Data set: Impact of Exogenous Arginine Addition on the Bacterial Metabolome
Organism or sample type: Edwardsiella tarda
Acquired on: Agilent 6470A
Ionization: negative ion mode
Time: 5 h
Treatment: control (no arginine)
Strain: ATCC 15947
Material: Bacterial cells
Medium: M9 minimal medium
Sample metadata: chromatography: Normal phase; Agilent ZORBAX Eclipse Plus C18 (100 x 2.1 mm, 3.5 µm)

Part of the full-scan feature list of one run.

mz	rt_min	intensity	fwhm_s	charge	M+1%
268.245	9.85	8.7e5	11	-	-
241.216	9.86	1.2e6	4	-	-
463.280	9.86	1.2e6	5	-	-
313.238	9.86	7.7e5	9	-	-
267.155	9.87	3.3e6	11	1	21
435.584	9.87	1.4e6	8	-	-
123.331	9.87	9.9e5	4	-	-
429.193	9.88	3.9e6	4	1	35
117.918	9.88	2.8e6	8	-	-
108.818	9.88	1.4e6	3	-	-
165.091	9.88	1.3e6	5	-	-
214.048	9.88	5.9e5	4	-	-
109.068	9.88	1.3e6	9	-	-
378.920	9.88	8.9e5	3	-	-
436.413	9.89	4.1e6	4	-	-
412.190	9.89	3.3e6	3	-	-
123.080	9.89	2.3e6	6	-	-
108.939	9.89	2.2e6	8	-	-
224.759	9.89	1.7e6	9	-	-
115.617	9.89	1.4e6	3	-	-
592.325	9.89	9.8e5	3	-	-
492.516	9.89	4.1e6	5	-	-
123.328	9.89	2.0e6	4	-	-
592.234	9.89	1.6e6	4	-	-
696.271	9.89	1.5e6	4	-	-
123.082	9.89	1.1e6	2	-	-
649.276	9.89	1.0e6	25	-	-
103.175	9.89	7.4e5	3	-	-
950.551	9.90	4.5e6	5	1	50
397.242	9.90	3.8e6	4	-	-
628.285	9.90	3.5e6	5	1	32
493.114	9.90	1.3e6	3	-	-
1018.539	9.90	8.4e5	5	-	-
901.544	9.90	7.7e5	8	-	-
138.018	9.90	6.1e5	12	-	-
217.878	9.92	4.9e5	8	-	-
435.358	9.92	2.9e6	7	-	-
451.265	9.92	9.7e5	15	-	-
985.556	9.92	9.5e5	10	-	-
398.245	9.92	7.1e5	2	-	-
512.788	9.93	1.3e6	9	-	-
438.993	9.94	2.0e6	6	-	-
435.844	9.94	2.0e6	3	-	-
563.259	9.94	8.8e5	9	-	-
265.931	9.94	8.7e5	6	-	-
1351.735	9.94	5.1e5	5	-	-
565.209	9.95	1.4e6	9	-	-
624.352	9.95	1.3e6	5	-	-
506.245	9.95	1.1e6	9	-	-
561.197	9.95	1.0e6	7	-	-
708.206	9.96	1.4e6	9	-	-
1097.454	9.96	7.8e5	6	-	-
155.034	9.96	6.4e5	7	-	-
313.078	9.96	5.7e5	6	-	-
118.925	9.97	1.3e6	5	-	-
911.164	9.97	8.2e5	8	-	-
641.219	9.97	7.6e5	8	-	-
309.204	9.97	5.1e5	2	-	-
283.264	9.98	1.3e6	4	-	-
548.295	9.98	1.2e6	4	-	-
145.922	9.98	8.6e5	10	-	-
159.946	9.98	6.9e5	8	-	-
633.196	9.98	1.3e6	7	-	-
514.891	9.98	1.1e6	9	-	-
1030.471	9.98	7.6e5	7	-	-
224.764	9.98	6.1e5	6	-	-
979.151	9.98	5.8e5	9	-	-
534.318	9.99	1.9e6	4	-	-
532.264	9.99	1.5e6	12	-	-
112.962	9.99	7.6e5	16	-	-
267.219	9.99	7.5e5	3	-	-
238.931	9.99	7.2e5	11	-	-
374.906	9.99	6.4e5	7	-	-
437.974	10.00	3.9e6	2	-	-
432.554	10.00	3.8e6	2	-	-
436.423	10.00	3.6e6	3	-	-
775.188	10.00	2.0e6	10	-	-
160.975	10.00	7.3e5	10	-	-
640.217	10.01	3.1e6	9	-	-
463.206	10.01	1.2e6	9	-	-
792.861	10.01	8.6e5	5	-	-
503.443	10.01	8.1e5	5	-	-
453.283	10.01	6.8e5	4	-	-
226.965	10.02	8.1e5	11	-	-
490.224	10.02	7.3e5	7	-	-
550.313	10.02	6.8e5	4	-	-
844.182	10.02	5.1e5	4	-	-
117.927	10.03	4.4e6	6	-	-
434.663	10.03	1.2e6	3	-	-
306.919	10.03	8.4e5	9	-	-
249.963	10.03	6.2e5	11	-	-
347.220	10.03	1.4e6	4	1	37
435.366	10.03	1.4e6	3	-	-
465.262	10.03	8.7e5	7	-	-
385.938	10.03	7.1e5	6	-	-
564.331	10.03	5.7e5	3	-	-
141.018	10.03	5.4e5	12	-	-
423.268	10.04	3.2e6	1	-	-
452.240	10.04	6.8e5	7	-	-
190.928	10.04	6.6e5	2	-	-
127.039	10.04	5.9e5	3	-	-
437.982	10.04	4.5e6	3	-	-
432.547	10.04	4.4e6	3	-	-
279.232	10.04	3.8e6	4	1	22
118.926	10.05	1.5e6	9	-	-
436.209	10.05	1.1e6	3	-	-
559.226	10.06	2.5e6	4	-	-
480.273	10.06	1.2e6	7	-	-
267.249	10.06	1.1e6	12	-	-
341.004	10.06	5.4e5	3	-	-
118.929	10.06	5.4e5	18	-	-
881.494	10.07	2.2e6	5	1	53
492.096	10.07	1.8e6	2	-	-
436.076	10.07	1.4e6	2	-	-
627.213	10.07	1.3e6	4	-	-
106.064	10.07	1.2e6	5	-	-
115.942	10.07	9.6e5	2	-	-
107.298	10.07	7.5e5	6	-	-
695.202	10.07	7.0e5	2	-	-
424.269	10.07	1.8e6	4	-	-
105.815	10.07	1.6e6	6	-	-
308.997	10.07	9.4e5	2	-	-
425.871	10.07	9.3e5	3	-	-
697.275	10.07	9.3e5	4	-	-
949.480	10.07	7.0e5	3	-	-
128.958	10.07	6.6e5	4	-	-
792.859	10.07	5.8e5	4	-	-
241.010	10.07	5.1e5	9	-	-
224.756	10.08	8.8e5	8	-	-
105.816	10.08	8.3e5	2	-	-
495.594	10.08	2.0e6	3	-	-
489.058	10.08	1.8e6	3	-	-
847.512	10.08	1.2e6	3	-	-
438.993	10.08	1.1e6	3	-	-
938.551	10.08	9.4e5	5	-	-
154.050	10.08	5.2e5	12	-	-
267.240	10.09	2.3e6	17	-	-
1007.610	10.09	1.6e6	3	1	61
520.302	10.09	1.4e6	4	-	-
103.175	10.09	1.3e6	5	-	-
764.260	10.09	1.3e6	5	-	-
123.331	10.09	1.3e6	5	-	-
123.579	10.09	6.3e5	3	-	-
106.066	10.09	6.1e5	4	-	-
115.731	10.09	5.9e5	5	-	-
628.285	10.10	4.6e6	7	1	37
123.328	10.10	3.0e6	5	-	-
696.271	10.10	2.5e6	7	-	-
115.617	10.10	1.7e6	4	-	-
1421.884	10.10	1.6e6	4	1	99
1086.525	10.10	1.2e6	6	-	-
463.280	10.10	1.0e6	11	-	-
108.793	10.10	7.2e5	18	-	-
196.037	10.10	5.3e5	5	-	-
592.234	10.11	4.9e6	5	1	42
492.520	10.11	4.7e6	3	-	-
1018.538	10.11	1.3e6	6	1	70
108.939	10.11	1.3e6	8	-	-
550.268	10.11	9.9e5	5	-	-
914.556	10.11	9.5e5	5	-	-
115.897	10.11	8.3e5	4	-	-
108.819	10.11	8.2e5	6	-	-
109.316	10.11	6.0e5	3	-	-
232.143	10.11	5.1e5	3	-	-
1386.808	10.12	1.2e6	4	-	-
109.067	10.12	1.0e6	6	-	-
108.818	10.12	9.4e5	7	-	-
103.287	10.12	6.7e5	5	-	-
117.927	10.13	4.4e6	4	-	-
495.591	10.13	2.4e6	3	-	-
489.063	10.13	2.4e6	3	-	-
438.991	10.13	2.0e6	3	-	-
267.311	10.13	1.1e6	12	-	-
494.290	10.13	1.0e6	2	-	-
436.319	10.14	9.3e5	5	-	-
130.937	10.14	4.9e5	6	-	-
942.584	10.15	1.0e6	3	-	-
130.915	10.15	9.4e5	15	-	-
514.890	10.15	9.3e5	2	-	-
895.501	10.15	2.0e6	11	1	27
433.541	10.15	1.5e6	6	-	-
503.030	10.15	1.1e6	8	-	-
155.034	10.15	8.2e5	3	-	-
108.834	10.15	8.0e5	11	-	-
858.498	10.15	6.0e5	6	-	-
437.963	10.16	2.0e6	4	-	-
267.150	10.16	1.2e6	9	-	-
432.564	10.17	2.0e6	4	-	-
115.896	10.17	1.0e6	15	-	-
116.904	10.17	6.4e5	15	-	-
117.927	10.18	4.5e6	2	-	-
434.650	10.18	2.0e6	10	-	-
589.183	10.18	1.6e6	22	-	-
112.986	10.18	6.9e5	4	-	-
125.813	10.18	6.8e5	17	-	-
938.551	10.18	5.0e5	4	-	-
437.983	10.18	4.9e6	4	-	-
167.010	10.18	3.4e6	19	-	-
548.294	10.18	1.9e6	4	-	-
108.939	10.18	1.8e6	12	-	-
